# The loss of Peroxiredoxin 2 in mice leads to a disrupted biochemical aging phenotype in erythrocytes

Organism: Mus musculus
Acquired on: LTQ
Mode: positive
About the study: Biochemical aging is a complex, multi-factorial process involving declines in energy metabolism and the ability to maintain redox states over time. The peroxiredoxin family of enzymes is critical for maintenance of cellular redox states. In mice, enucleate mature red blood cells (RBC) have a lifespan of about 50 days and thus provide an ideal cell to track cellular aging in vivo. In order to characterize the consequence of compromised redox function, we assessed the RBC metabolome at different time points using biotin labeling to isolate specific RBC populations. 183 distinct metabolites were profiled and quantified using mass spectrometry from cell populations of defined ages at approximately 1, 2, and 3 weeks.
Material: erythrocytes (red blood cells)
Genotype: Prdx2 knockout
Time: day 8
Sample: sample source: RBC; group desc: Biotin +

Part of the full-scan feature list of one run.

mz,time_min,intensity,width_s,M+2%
394.5,1.88,5.7e4,10,-
419.2,1.88,1.1e4,5,-
410.7,1.88,1.6e4,3,-
475.2,1.88,1.1e4,2,-
225.1,1.89,2.2e4,3,-
259.9,1.90,1.4e4,3,-
100.2,1.90,5.9e4,3,-
121.1,1.90,5.3e4,21,-
380.2,1.90,1.3e4,2,-
134.2,1.91,2.3e4,5,-
278.3,1.91,1.2e4,4,-
329.5,1.91,1.0e4,4,-
475.2,1.93,1.3e4,2,-
140.2,1.93,1.2e4,25,-
436.1,1.95,7.7e4,2,10
218.1,1.97,1.8e4,20,-
245.1,1.98,2.0e4,2,-
240.1,1.98,1.7e4,2,-
246.1,1.98,1.6e4,3,-
122.2,1.98,1.2e4,22,-
230.2,1.98,1.1e4,7,-
217.1,1.98,6.6e4,9,-
531.2,1.98,9.9e3,2,-
115.2,2.02,3.3e4,2,-
316.2,2.03,2.4e4,2,-
124.1,2.03,7.8e4,44,-
417.3,2.03,1.7e4,20,-
323.3,2.03,1.3e4,10,-
411.7,2.04,3.1e4,12,-
410.1,2.04,1.4e4,10,-
409.0,2.04,1.4e4,6,-
242.1,2.05,2.6e4,2,-
236.1,2.05,1.1e4,23,-
445.1,2.06,3.4e4,2,21
279.1,2.06,2.8e4,36,-
206.1,2.07,3.1e4,5,-
107.2,2.07,2.7e4,13,-
293.3,2.08,1.4e4,2,-
205.1,2.08,3.3e4,12,-
473.2,2.08,1.2e4,3,-
394.5,2.09,6.2e4,7,-
201.0,2.09,2.5e4,22,-
411.4,2.10,3.0e4,8,-
255.1,2.10,1.6e4,6,-
208.1,2.10,1.5e4,20,-
229.0,2.11,5.7e4,2,-
409.4,2.11,1.1e4,7,-
259.7,2.11,1.5e4,5,-
392.2,2.11,1.4e4,2,-
235.1,2.11,1.3e4,40,-
279.7,2.13,7.2e4,3,-
412.0,2.13,1.2e4,3,-
284.1,2.14,1.1e4,3,-
383.4,2.14,1.0e4,16,-
203.1,2.15,2.1e4,41,-
239.1,2.17,1.4e4,20,-
412.7,2.17,9.6e3,4,-
146.1,2.17,6.4e4,2,-
162.1,2.17,2.0e4,21,-
260.0,2.17,1.3e4,4,-
329.2,2.18,1.3e4,13,-
304.0,2.18,1.0e4,5,-
300.3,2.19,3.3e4,2,-
258.1,2.19,1.1e4,5,-
134.2,2.20,1.9e4,39,-
177.0,2.20,1.8e4,42,-
178.1,2.21,2.9e4,42,-
401.4,2.21,9.8e3,5,-
232.1,2.21,2.5e4,3,-
318.1,2.21,1.7e4,3,-
425.9,2.21,1.5e4,4,-
323.2,2.21,1.1e4,3,-
518.0,2.22,1.9e4,3,-
309.0,2.22,1.4e4,2,-
310.2,2.22,1.2e4,2,-
269.1,2.22,1.1e4,4,-
528.9,2.22,1.0e4,2,-
312.1,2.22,1.0e4,3,-
603.9,2.23,6.0e4,2,8
390.0,2.23,1.8e4,3,-
316.0,2.23,1.8e4,2,-
354.3,2.23,1.2e4,6,-
522.1,2.23,1.1e4,2,-
340.8,2.23,1.1e4,2,-
314.1,2.23,1.0e4,4,-
340.4,2.23,1.4e4,2,-
297.3,2.23,1.0e4,5,-
298.1,2.24,6.1e4,2,-
113.2,2.24,1.1e4,23,-
205.1,2.25,4.5e4,2,-
117.1,2.25,1.8e4,5,-
256.1,2.26,6.6e4,3,-
261.1,2.26,1.4e4,3,-
316.3,2.27,6.6e4,2,-
275.1,2.27,5.5e4,2,-
445.1,2.27,2.7e4,2,-
253.2,2.27,1.8e4,3,-
409.0,2.28,1.2e4,8,-
164.0,2.28,4.7e4,44,-
284.1,2.28,1.8e4,3,-
289.1,2.28,1.3e4,2,-
805.3,2.29,9.6e3,3,-
244.0,2.30,3.3e4,2,-
245.1,2.30,2.9e4,5,-
238.1,2.30,1.0e4,22,-
409.9,2.30,1.4e4,6,-
403.5,2.30,1.0e4,2,-
329.3,2.32,1.5e4,3,-
328.2,2.32,1.1e4,2,-
239.2,2.32,2.8e4,9,-
163.1,2.33,2.7e4,24,-
301.0,2.33,2.1e4,3,-
300.3,2.34,5.5e4,2,-
121.1,2.34,4.7e4,21,-
161.0,2.34,1.9e4,23,-
224.0,2.35,2.7e4,12,-
283.1,2.36,1.3e4,26,-
394.5,2.37,8.3e4,9,-
410.5,2.39,2.2e4,3,-
259.9,2.39,1.3e4,18,-
445.1,2.40,2.7e4,3,-
328.1,2.40,1.0e4,2,-
323.3,2.41,9.8e3,14,-
177.0,2.41,2.5e4,22,-
137.2,2.42,1.9e4,12,-
154.1,2.42,1.5e4,5,-
445.1,2.45,2.6e4,2,-
468.1,2.46,4.3e4,2,16
416.2,2.48,1.8e4,3,-
261.1,2.49,1.9e4,2,-
300.1,2.49,5.5e4,2,-
417.3,2.49,3.1e4,16,-
409.9,2.49,1.3e4,16,-
305.2,2.49,1.0e4,2,-
206.1,2.50,5.2e4,2,-
319.2,2.50,2.7e4,2,-
297.1,2.50,1.3e4,3,-
420.0,2.50,9.6e3,2,-
160.2,2.51,1.8e4,15,-
288.1,2.51,1.1e4,17,-
328.1,2.51,2.5e4,3,-
329.3,2.51,1.4e4,10,-
333.1,2.51,9.6e3,2,-
411.6,2.53,3.8e4,5,-
262.1,2.53,1.1e4,8,-
194.1,2.54,3.1e4,23,-
127.2,2.54,2.5e4,6,-
474.1,2.54,2.4e4,2,23
233.2,2.54,1.5e4,20,-
805.5,2.54,1.2e4,12,-
148.2,2.55,2.9e4,44,-
411.1,2.56,3.0e4,7,-
199.0,2.57,6.8e4,23,-
227.2,2.57,4.4e4,2,-
284.1,2.57,3.8e4,2,-
219.1,2.57,2.7e4,2,-
228.1,2.57,2.5e4,4,-
220.1,2.57,2.4e4,2,-
218.1,2.57,2.0e4,22,-
215.1,2.57,1.8e4,9,-
258.1,2.57,1.8e4,3,-
229.1,2.57,1.7e4,7,-
274.9,2.57,1.6e4,2,-
257.1,2.57,1.5e4,2,-
323.3,2.57,1.1e4,6,-
267.1,2.57,1.0e4,4,-
249.1,2.57,1.0e4,2,-
179.1,2.58,3.9e4,2,-
214.0,2.58,3.2e4,2,-
255.2,2.58,1.3e4,11,-
303.0,2.59,1.1e4,3,-
261.2,2.59,5.0e4,2,-
361.0,2.59,3.0e4,2,-
585.9,2.59,2.8e4,2,-
301.0,2.59,2.4e4,5,-
336.2,2.59,2.1e4,4,-
401.3,2.59,1.6e4,3,-
221.1,2.59,1.6e4,4,-
265.0,2.59,1.6e4,2,-
269.1,2.59,1.5e4,2,-
280.1,2.59,1.2e4,9,-
299.9,2.60,5.8e4,2,-
585.0,2.60,4.4e4,2,-
438.9,2.60,3.2e4,2,-
421.1,2.60,2.9e4,3,-
558.3,2.60,2.4e4,2,-
298.9,2.60,2.4e4,2,-
285.0,2.60,2.3e4,2,-
440.0,2.60,2.2e4,2,-
435.3,2.60,2.1e4,3,-
364.2,2.60,2.0e4,2,-
356.2,2.60,2.0e4,2,-
446.8,2.60,1.7e4,2,-
281.0,2.60,1.7e4,2,-
409.0,2.60,1.5e4,15,-
557.6,2.60,1.4e4,2,-
434.3,2.60,1.3e4,2,-
444.2,2.60,1.3e4,4,-
312.1,2.60,1.2e4,3,-
388.9,2.60,1.1e4,4,-
425.5,2.60,9.8e3,1,-
353.9,2.61,5.5e4,2,-
411.8,2.61,4.2e4,5,-
351.8,2.61,3.7e4,2,-
279.1,2.61,2.9e4,29,-
354.6,2.61,2.5e4,2,-
373.6,2.61,1.8e4,2,-
376.0,2.61,1.8e4,2,-
436.7,2.61,1.5e4,4,-
223.1,2.62,4.5e4,7,-
374.4,2.62,4.0e4,2,-
302.0,2.62,3.3e4,4,-
405.4,2.62,2.3e4,2,-
589.3,2.62,2.0e4,3,-
577.1,2.62,1.9e4,2,-
572.9,2.62,1.6e4,4,-
295.1,2.62,1.2e4,12,-
598.8,2.62,1.1e4,2,-
640.6,2.62,8.7e4,2,-
591.0,2.62,5.7e4,2,18
574.3,2.62,4.8e4,2,-
216.1,2.62,4.4e4,2,-
407.0,2.62,3.1e4,3,-
596.9,2.62,2.0e4,1,-
230.0,2.62,2.0e4,5,-
569.7,2.62,2.0e4,1,-
246.1,2.62,1.9e4,3,-
618.7,2.62,1.9e4,3,-
286.1,2.62,1.5e4,4,-
438.1,2.62,1.2e4,2,-
424.1,2.62,1.1e4,3,-
428.1,2.62,1.0e4,2,-
310.5,2.62,1.0e4,3,-
245.0,2.63,6.5e4,3,-
383.6,2.63,6.4e4,2,-
244.0,2.63,5.0e4,2,-
574.9,2.63,4.7e4,2,-
623.0,2.63,4.1e4,2,-
431.1,2.63,3.5e4,2,-
453.2,2.63,3.2e4,2,-
774.7,2.63,3.1e4,2,-
609.0,2.63,2.9e4,2,28
382.6,2.63,2.7e4,2,-
615.0,2.63,2.5e4,2,-
382.0,2.63,2.4e4,2,-
422.1,2.63,2.3e4,3,-
433.1,2.63,2.2e4,3,-
423.1,2.63,2.0e4,2,-
601.0,2.63,2.0e4,3,-
595.2,2.63,1.8e4,4,-
568.0,2.63,1.3e4,3,-
758.7,2.63,1.2e4,3,-
604.4,2.63,1.1e4,2,-
437.8,2.63,1.1e4,4,-
254.1,2.63,1.0e4,8,-
638.6,2.63,1.0e4,3,-
316.0,2.64,5.2e4,3,27
183.2,2.64,3.4e4,6,-
319.0,2.64,2.2e4,2,-
416.9,2.64,2.1e4,2,-
407.9,2.64,1.5e4,4,-
243.3,2.64,1.5e4,3,-
567.7,2.64,1.2e4,4,-
600.4,2.64,1.1e4,3,-
772.9,2.64,1.0e4,1,-
332.0,2.64,9.9e3,4,-
450.5,2.64,9.7e3,2,-
322.5,2.64,9.7e3,4,-
411.4,2.64,3.9e4,2,-
105.1,2.64,2.0e4,28,-
460.3,2.64,1.9e4,4,-
315.0,2.64,1.8e4,3,-
250.2,2.64,1.3e4,4,-
413.5,2.64,1.0e4,3,-
694.2,2.64,1.0e4,2,-
287.0,2.65,1.7e4,4,-
479.3,2.65,1.3e4,4,-
314.1,2.65,1.2e4,3,-
140.2,2.65,2.8e4,2,-
297.2,2.65,1.2e4,4,-
242.2,2.65,9.6e3,6,-
411.0,2.67,4.9e4,4,-
268.1,2.67,3.9e4,2,-
194.1,2.67,2.8e4,3,-
100.2,2.67,2.4e4,6,-
205.0,2.67,2.3e4,6,-
177.0,2.67,2.0e4,6,-
273.2,2.67,1.6e4,8,-
141.2,2.67,1.5e4,6,-
269.2,2.67,1.3e4,6,-
344.1,2.68,8.4e4,2,-
121.1,2.68,3.9e4,5,-
404.2,2.68,1.9e4,2,-
295.1,2.68,9.6e3,4,-
124.2,2.69,7.4e4,6,-
403.2,2.69,2.8e4,2,-
363.2,2.69,2.2e4,2,-
160.2,2.69,1.5e4,6,-
357.5,2.70,6.2e4,2,-
411.5,2.70,5.0e4,3,-
209.9,2.70,4.2e4,6,-
258.1,2.70,3.2e4,2,-
101.2,2.70,1.1e4,6,-
221.1,2.70,1.0e4,6,-
195.1,2.70,7.3e4,6,-
372.2,2.70,2.2e4,2,26
408.3,2.70,9.8e3,3,-
811.0,2.70,9.7e3,5,-
173.1,2.71,4.8e4,6,-
164.0,2.71,3.3e4,6,-
417.4,2.71,2.8e4,5,-
209.1,2.72,3.9e4,2,-
219.0,2.72,1.8e4,2,-
134.2,2.72,1.6e4,5,-
426.1,2.72,1.4e4,4,-
227.4,2.72,1.0e4,2,-
653.9,2.73,2.0e4,4,-
333.0,2.73,1.3e4,4,-
298.1,2.73,1.2e4,4,-
329.1,2.73,1.0e4,7,-
383.9,2.73,3.4e4,3,-
156.1,2.73,3.2e4,2,-
367.0,2.73,2.8e4,2,-
233.3,2.73,2.8e4,2,-
441.9,2.73,1.9e4,3,-
502.5,2.73,1.7e4,3,-
349.8,2.73,1.5e4,3,-
387.0,2.73,1.4e4,3,-
222.1,2.74,5.7e4,2,-
259.8,2.74,4.6e4,3,-
260.9,2.74,3.9e4,2,-
498.9,2.74,3.6e4,2,-
387.9,2.74,3.1e4,2,-
321.5,2.74,2.4e4,3,-
849.6,2.74,2.4e4,2,-
344.0,2.74,2.3e4,2,-
359.1,2.74,2.3e4,3,-
415.3,2.74,2.3e4,3,-
416.1,2.74,2.3e4,3,-
335.3,2.74,2.0e4,1,-
138.2,2.74,1.9e4,19,-
420.1,2.74,1.9e4,4,-
853.6,2.74,1.8e4,2,-
368.9,2.74,1.7e4,3,-
357.8,2.74,1.4e4,2,-
326.7,2.74,1.2e4,8,-
306.0,2.74,1.2e4,3,-
665.9,2.74,1.0e4,2,-
369.8,2.75,7.2e4,2,-
367.7,2.75,4.2e4,2,-
329.9,2.75,3.5e4,2,-
379.9,2.75,3.0e4,3,-
385.9,2.75,2.7e4,2,-
499.9,2.75,2.5e4,2,-
350.8,2.75,2.1e4,2,-
487.2,2.75,1.9e4,3,-
317.6,2.75,1.8e4,3,-
497.9,2.75,1.7e4,2,-
619.0,2.75,1.5e4,4,-
262.0,2.75,1.3e4,4,-
382.9,2.75,1.3e4,3,-
511.9,2.75,1.3e4,3,-
353.1,2.75,1.2e4,2,-
333.8,2.76,4.7e4,2,-
330.9,2.76,3.4e4,3,-
368.0,2.76,2.8e4,4,-
341.8,2.76,1.2e4,2,-
296.3,2.76,1.2e4,4,-
482.9,2.76,1.0e4,3,-
593.1,2.76,5.6e4,3,-
308.0,2.76,2.5e4,2,-
304.0,2.76,1.6e4,7,-
384.2,2.76,1.2e4,2,-
215.3,2.76,1.1e4,3,-
394.4,2.78,7.1e4,5,-
299.2,2.78,1.7e4,2,-
328.1,2.78,1.3e4,3,-
234.0,2.78,3.7e4,3,-
272.1,2.78,1.9e4,6,-
426.1,2.78,1.2e4,2,-
329.3,2.79,2.0e4,2,-
410.1,2.79,2.0e4,8,-
193.2,2.79,1.9e4,12,-
430.3,2.79,5.3e4,2,11
259.2,2.79,1.1e4,12,-
410.8,2.81,3.9e4,3,-
412.1,2.81,3.1e4,5,-
252.1,2.81,1.8e4,3,-
257.2,2.81,1.4e4,3,-
383.5,2.81,9.6e3,4,-
270.1,2.82,1.8e4,3,-
340.3,2.82,5.5e4,2,-
339.2,2.82,2.4e4,2,-
341.3,2.82,2.4e4,2,-
560.2,2.82,1.5e4,2,-
318.2,2.82,1.3e4,3,-
547.1,2.82,1.2e4,2,-
561.3,2.82,9.7e3,2,-
409.1,2.83,1.7e4,7,-
500.1,2.83,1.6e4,3,25
